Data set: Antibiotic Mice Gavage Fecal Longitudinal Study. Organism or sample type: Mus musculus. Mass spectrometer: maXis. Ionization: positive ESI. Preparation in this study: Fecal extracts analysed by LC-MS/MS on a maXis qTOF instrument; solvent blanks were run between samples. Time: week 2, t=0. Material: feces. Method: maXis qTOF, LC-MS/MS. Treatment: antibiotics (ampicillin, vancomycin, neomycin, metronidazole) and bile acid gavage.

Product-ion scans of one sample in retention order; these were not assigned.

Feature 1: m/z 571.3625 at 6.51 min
106.0748 ... 9
139.0750 ... 12
184.0728 ... 38
216.0777 ... 13
217.0854 ... 100
247.0981 ... 58
250.1782 ... 14
291.0829 ... 19
292.0810 ... 11
496.3538 ... 18

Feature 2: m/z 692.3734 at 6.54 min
104.1075 ... 8
151.0759 ... 9
155.1058 ... 6
178.0629 ... 7
184.0738 ... 8
198.0840 ... 6
331.1696 ... 6
429.3311 ... 6
496.3069 ... 6
692.3678 ... 100

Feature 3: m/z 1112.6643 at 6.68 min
104.1060 ... 6
184.0753 ... 4
496.3381 ... 100
497.3423 ... 25
498.3487 ... 5
518.3185 ... 10

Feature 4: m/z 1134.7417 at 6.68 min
496.3401 ... 100
497.3458 ... 27
498.3516 ... 6
518.3243 ... 19
519.3261 ... 6

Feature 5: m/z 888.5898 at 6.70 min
104.1051 ... 28
428.2766 ... 5
459.2489 ... 25
460.2400 ... 7
480.2779 ... 5
518.2556 ... 6
518.3179 ... 100
519.3199 ... 25
605.3676 ... 6
828.4390 ... 5

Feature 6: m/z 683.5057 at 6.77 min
83.0888 ... 1
86.0962 ... 1
121.0981 ... 1
165.0876 ... 1
196.1311 ... 2
206.9248 ... 1
244.1076 ... 1
279.2224 ... 1
357.3408 ... 1
683.5064 ... 100

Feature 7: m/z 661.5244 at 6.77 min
109.1003 ... 11
243.2082 ... 10
261.2190 ... 12
262.2242 ... 11
279.2310 ... 100
280.2343 ... 20
297.2417 ... 22
329.2719 ... 8
483.3750 ... 8
485.3599 ... 19

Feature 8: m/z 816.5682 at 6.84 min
104.1073 ... 34
184.0710 ... 4
485.2234 ... 4
485.2638 ... 28
544.3424 ... 100
545.3458 ... 19
546.3537 ... 5

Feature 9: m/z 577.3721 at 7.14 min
137.0605 ... 100
151.0744 ... 11
161.0601 ... 34
163.0775 ... 16
177.0904 ... 51
178.0950 ... 11
191.1054 ... 19
203.0701 ... 20
233.0797 ... 15
277.0702 ... 11

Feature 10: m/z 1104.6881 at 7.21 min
341.3059 ... 15
342.3084 ... 9
464.3141 ... 27
465.3131 ... 6
482.2558 ... 5
482.3225 ... 100
483.3238 ... 31
484.3307 ... 4

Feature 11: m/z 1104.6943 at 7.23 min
341.3061 ... 19
342.3068 ... 10
421.2689 ... 5
464.3077 ... 8
482.2516 ... 9
482.3220 ... 100
483.3285 ... 18
485.3304 ... 5
504.3376 ... 5
524.3553 ... 6

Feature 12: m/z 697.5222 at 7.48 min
110.1043 ... 2
135.1176 ... 2
151.1123 ... 2
173.1314 ... 2
177.1601 ... 3
306.2841 ... 4
503.3180 ... 2
695.2810 ... 3
695.4732 ... 3
697.5204 ... 100

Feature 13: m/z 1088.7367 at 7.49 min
165.0902 ... 8
411.3574 ... 8
429.3742 ... 5
448.3273 ... 5
466.3265 ... 100
467.2980 ... 7
467.3411 ... 21
468.3341 ... 17
469.3686 ... 6
645.4018 ... 6

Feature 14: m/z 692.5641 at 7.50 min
109.1000 ... 9
137.1329 ... 10
147.1181 ... 9
165.1342 ... 10
243.2077 ... 12
261.2216 ... 25
279.2306 ... 100
280.2363 ... 21
297.2401 ... 39
329.2659 ... 26

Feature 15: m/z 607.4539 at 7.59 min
165.0904 ... 100
166.0958 ... 27
195.0928 ... 7
205.1264 ... 6
293.2108 ... 9
337.2309 ... 65
338.2393 ... 9
339.2539 ... 6
341.1211 ... 6
607.4583 ... 86

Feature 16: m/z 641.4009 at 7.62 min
159.1163 ... 6
165.0897 ... 100
166.0934 ... 10
179.1018 ... 6
199.0184 ... 7
217.0339 ... 9
333.2466 ... 6
465.3730 ... 22
466.3661 ... 7
469.3734 ... 8

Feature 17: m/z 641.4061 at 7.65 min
119.0846 ... 14
141.0200 ... 10
163.1458 ... 11
165.0919 ... 100
166.0936 ... 29
333.2349 ... 96
463.3574 ... 12
465.3697 ... 12
466.3554 ... 10
467.3807 ... 9

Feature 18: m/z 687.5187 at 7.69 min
333.2379 ... 100
334.2415 ... 12
335.2505 ... 7
377.2689 ... 32
378.2602 ... 6

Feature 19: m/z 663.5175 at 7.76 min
309.2380 ... 49
377.2647 ... 100
378.2647 ... 19
661.4264 ... 4

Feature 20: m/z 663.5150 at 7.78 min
309.1297 ... 5
309.2343 ... 13
377.2649 ... 100
378.2699 ... 9
661.3948 ... 4
661.4654 ... 6

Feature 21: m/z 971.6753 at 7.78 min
199.0211 ... 100
200.0204 ... 6
377.2639 ... 31
378.2770 ... 6
441.3385 ... 7
443.3523 ... 6
459.3873 ... 9
617.4006 ... 69
618.4063 ... 25
619.4083 ... 12

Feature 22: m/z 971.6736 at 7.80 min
199.0217 ... 100
200.0261 ... 7
377.2665 ... 22
378.2733 ... 10
459.3613 ... 6
460.3783 ... 5
473.3344 ... 4
617.3356 ... 5
617.3970 ... 42
618.4161 ... 14

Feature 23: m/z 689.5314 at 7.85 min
331.2263 ... 5
332.2361 ... 4
335.2561 ... 25
377.2651 ... 100
378.2691 ... 25
379.2781 ... 6

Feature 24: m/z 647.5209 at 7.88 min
199.0244 ... 7
331.2261 ... 22
332.2328 ... 13
335.2187 ... 10
335.2558 ... 100
336.2585 ... 26
337.2818 ... 6
471.3870 ... 62
472.3910 ... 10
645.4263 ... 6

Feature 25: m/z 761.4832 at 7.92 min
151.0744 ... 8
163.0720 ... 6
184.0736 ... 51
191.1211 ... 8
299.1429 ... 7
664.4355 ... 9
665.4455 ... 13
743.4550 ... 6
758.5762 ... 7
761.4850 ... 100

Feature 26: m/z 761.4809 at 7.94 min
184.0716 ... 26
192.1310 ... 3
222.1016 ... 3
263.1465 ... 3
301.2085 ... 3
618.4216 ... 3
664.4225 ... 8
665.4142 ... 5
759.4363 ... 3
761.4844 ... 100

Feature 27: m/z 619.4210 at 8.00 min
311.2246 ... 35
331.9579 ... 21
393.9807 ... 18
415.9786 ... 33
455.9836 ... 14
475.9903 ... 36
477.9864 ... 45
540.0005 ... 100
541.0171 ... 17
558.0204 ... 31

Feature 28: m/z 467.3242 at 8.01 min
118.0685 ... 8
119.0905 ... 7
146.0621 ... 32
147.0665 ... 6
159.0924 ... 24
188.0691 ... 100
189.0712 ... 6
205.0931 ... 6
218.0522 ... 6
240.1272 ... 6

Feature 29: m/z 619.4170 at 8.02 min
311.2203 ... 16
329.9583 ... 16
393.9692 ... 22
413.9772 ... 21
415.9707 ... 17
455.9914 ... 26
477.9875 ... 39
540.0023 ... 100
541.0172 ... 14
558.0157 ... 29

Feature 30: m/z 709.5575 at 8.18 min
353.2650 ... 100
354.2715 ... 17
379.2805 ... 80
380.2868 ... 12

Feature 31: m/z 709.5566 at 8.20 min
353.2648 ... 100
354.2672 ... 33
355.2681 ... 6
379.2822 ... 75
380.2835 ... 19

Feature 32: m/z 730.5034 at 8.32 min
87.0448 ... 9
184.0708 ... 20
201.1597 ... 6
229.1477 ... 6
306.2798 ... 100
307.2812 ... 16
376.2583 ... 6
377.2635 ... 37
379.2820 ... 83
431.2164 ... 5

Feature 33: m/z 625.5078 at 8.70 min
279.2305 ... 5
393.9726 ... 6
540.0140 ... 12
622.0253 ... 100
623.0313 ... 31

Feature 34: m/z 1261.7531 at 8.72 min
186.0735 ... 6
204.0866 ... 18
205.0923 ... 5
366.1400 ... 100
367.1413 ... 22

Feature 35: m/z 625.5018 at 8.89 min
277.2106 ... 8
329.9566 ... 6
331.9486 ... 6
455.9806 ... 7
477.9947 ... 6
540.0073 ... 17
541.0159 ... 6
558.0102 ... 6
622.0269 ... 100
623.0292 ... 30

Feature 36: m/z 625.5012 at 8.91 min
107.0839 ... 8
199.0163 ... 7
393.9645 ... 7
413.9780 ... 9
415.9722 ... 7
455.9926 ... 10
477.9907 ... 11
540.0097 ... 30
622.0285 ... 100
623.0262 ... 34

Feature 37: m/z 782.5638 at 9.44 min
101.0591 ... 8
117.0903 ... 10
133.0856 ... 13
145.0260 ... 5
177.0568 ... 34
184.0738 ... 100
185.0720 ... 5
185.1150 ... 5
233.1563 ... 6
383.2417 ... 8

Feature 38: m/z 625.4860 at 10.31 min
123.1154 ... 5
477.9912 ... 4
540.0056 ... 17
541.0085 ... 9
542.0270 ... 6
558.0169 ... 5
569.1465 ... 4
621.9315 ... 5
622.0285 ... 100
623.0362 ... 32

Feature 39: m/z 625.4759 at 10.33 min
175.1301 ... 6
274.9348 ... 6
287.9625 ... 6
331.9320 ... 5
475.9901 ... 8
540.0083 ... 20
558.0243 ... 8
621.9559 ... 5
622.0350 ... 100
623.0389 ... 24

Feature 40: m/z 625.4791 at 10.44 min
102.0668 ... 5
289.1775 ... 5
413.9807 ... 4
475.9930 ... 6
478.9808 ... 4
540.0145 ... 15
541.0127 ... 5
558.0186 ... 9
622.0313 ... 100
623.0321 ... 32

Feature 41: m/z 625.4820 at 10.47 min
247.9348 ... 7
329.9496 ... 7
477.9858 ... 8
478.9634 ... 7
539.9906 ... 19
621.9083 ... 10
621.9433 ... 9
622.0221 ... 100
623.0255 ... 36
623.4561 ... 6

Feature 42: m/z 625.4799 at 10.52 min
135.1196 ... 8
275.2193 ... 7
289.9416 ... 8
393.9642 ... 8
539.9288 ... 8
539.9893 ... 13
540.0227 ... 15
621.9608 ... 8
622.0190 ... 100
623.0370 ... 28

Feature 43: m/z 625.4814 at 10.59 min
250.9693 ... 6
263.1478 ... 7
478.0000 ... 17
540.0106 ... 10
541.9599 ... 6
558.0165 ... 7
622.0235 ... 100
622.9144 ... 6
623.0383 ... 28
625.4857 ... 19

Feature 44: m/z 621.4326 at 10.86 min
81.0712 ... 59
115.0760 ... 62
117.0930 ... 67
142.9220 ... 100
147.1201 ... 56
175.1360 ... 68
228.2025 ... 55
256.8169 ... 66
293.2512 ... 76
389.2608 ... 93

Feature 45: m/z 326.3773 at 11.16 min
184.2029 ... 10
186.1748 ... 4
186.2218 ... 100
187.2321 ... 6
326.3755 ... 76

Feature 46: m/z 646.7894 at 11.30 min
117.0937 ... 31
157.1055 ... 39
186.1253 ... 100
215.1442 ... 38
244.1666 ... 51
389.2456 ... 44
447.2971 ... 54
467.8134 ... 35
505.3293 ... 40
563.3741 ... 48

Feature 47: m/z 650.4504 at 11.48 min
186.1229 ... 23
244.1618 ... 10
389.2533 ... 12
505.3368 ... 10
621.4239 ... 10
648.0712 ... 27
648.1151 ... 54
648.4435 ... 100
648.5366 ... 17
648.7723 ... 42

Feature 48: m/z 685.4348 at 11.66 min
158.9606 ... 4
177.1159 ... 4
226.9485 ... 4
292.8392 ... 5
355.0314 ... 4
685.4413 ... 100

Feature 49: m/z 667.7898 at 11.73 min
157.1239 ... 16
186.1227 ... 27
244.1649 ... 19
389.2554 ... 22
409.2641 ... 17
438.2822 ... 19
447.2963 ... 26
496.3252 ... 16
505.3395 ... 23
667.7894 ... 100

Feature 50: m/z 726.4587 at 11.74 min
608.3922 ... 4
685.4368 ... 100
686.4382 ... 53
687.4387 ... 12
703.4568 ... 4

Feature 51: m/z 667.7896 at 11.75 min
186.1230 ... 22
215.1457 ... 21
244.1717 ... 14
389.2478 ... 16
409.2655 ... 17
438.2854 ... 13
447.2909 ... 22
467.3145 ... 14
505.3323 ... 14
667.7867 ... 100

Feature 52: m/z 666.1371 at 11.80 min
186.1241 ... 95
215.1450 ... 72
244.1634 ... 56
273.1840 ... 60
380.2490 ... 50
409.2686 ... 62
438.2885 ... 52
447.2899 ... 100
563.3709 ... 48
621.4185 ... 48

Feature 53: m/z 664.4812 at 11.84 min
157.1049 ... 55
186.1259 ... 100
215.1501 ... 53
233.1764 ... 51
273.1870 ... 49
389.2519 ... 82
438.2878 ... 54
447.2979 ... 83
505.3340 ... 48
621.4222 ... 53

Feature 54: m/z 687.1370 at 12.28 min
186.1239 ... 18
273.1880 ... 13
380.2429 ... 13
389.2466 ... 16
409.2653 ... 17
438.2885 ... 13
447.2961 ... 17
467.3081 ... 13
679.4611 ... 13
687.1370 ... 100

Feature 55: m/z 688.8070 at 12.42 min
389.2487 ... 11
438.2863 ... 9
447.2898 ... 13
467.3093 ... 9
496.8314 ... 10
505.3351 ... 9
621.4172 ... 9
679.4676 ... 11
686.8004 ... 100
687.1331 ... 85

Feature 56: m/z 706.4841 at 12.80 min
175.1333 ... 31
186.1252 ... 48
273.1822 ... 23
302.2079 ... 24
380.7524 ... 19
438.2864 ... 29
447.2933 ... 34
621.4139 ... 24
679.4630 ... 23
706.4890 ... 100

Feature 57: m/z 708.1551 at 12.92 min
157.1195 ... 5
186.1244 ... 8
215.1442 ... 6
244.1688 ... 4
438.2934 ... 6
467.3078 ... 5
525.3533 ... 5
621.4113 ... 4
706.1523 ... 88
706.4863 ... 100

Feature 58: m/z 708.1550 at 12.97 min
380.2483 ... 5
438.2881 ... 5
706.1497 ... 91
706.4861 ... 100

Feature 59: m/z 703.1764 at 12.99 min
215.1452 ... 75
233.1736 ... 70
244.1680 ... 65
247.8324 ... 100
389.2520 ... 68
409.2660 ... 75
447.2900 ... 76
467.3057 ... 70
467.8155 ... 62
679.4677 ... 62

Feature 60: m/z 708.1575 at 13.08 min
186.1234 ... 6
706.1495 ... 92
706.4834 ... 100

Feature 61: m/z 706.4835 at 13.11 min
186.1235 ... 4
244.1655 ... 5
247.8278 ... 4
273.1855 ... 4
380.2471 ... 5
409.2652 ... 6
438.2914 ... 4
467.3098 ... 7
496.3320 ... 5
706.4838 ... 100
